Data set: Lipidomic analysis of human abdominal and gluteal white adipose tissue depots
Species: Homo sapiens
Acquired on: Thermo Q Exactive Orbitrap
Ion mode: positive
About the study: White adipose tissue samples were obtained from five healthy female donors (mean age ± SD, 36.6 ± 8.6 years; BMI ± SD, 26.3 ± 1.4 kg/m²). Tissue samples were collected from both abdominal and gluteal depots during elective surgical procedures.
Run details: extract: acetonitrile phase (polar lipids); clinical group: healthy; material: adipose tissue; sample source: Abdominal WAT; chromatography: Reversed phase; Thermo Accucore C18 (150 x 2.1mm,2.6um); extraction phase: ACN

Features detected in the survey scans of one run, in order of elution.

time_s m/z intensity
1021 650.6461 1.4e5
1021 593.9452 4.8e4
1023 737.5751 2.1e5
1023 732.6186 1.6e5
1023 672.6282 1.3e5
1023 283.2270 5.4e4
1023 582.8645 5.1e4
1026 724.6469 7.7e4
1026 592.5427 6.0e4
1026 640.8346 4.8e4
1029 385.1791 1.2e5
1029 906.8283 5.5e4
1029 869.7227 4.8e4
1029 881.7644 4.7e4
1029 538.5403 4.4e4
1031 698.6300 6.9e4
1031 257.1002 6.1e4
1034 341.2331 6.3e4
1034 300.2176 5.4e4
1034 659.5160 4.7e4
1034 454.8665 4.6e4
1037 855.8309 4.5e4
1039 374.0638 5.2e4
1042 252.0508 7.1e4
1042 615.9586 6.2e4
1042 470.3337 5.3e4
1042 538.3994 5.3e4
1042 796.7389 5.3e4
1042 317.8862 4.9e4
1045 460.9257 4.7e4
1047 738.6624 2.7e5
1047 743.6177 2.1e5
1047 891.7863 7.0e4
1047 895.7399 6.6e4
1047 362.2911 5.1e4
1050 795.6494 2.5e5
1050 475.3111 5.7e4
1053 790.6938 2.6e5
1053 294.2412 4.7e4
1055 764.6781 3.6e5
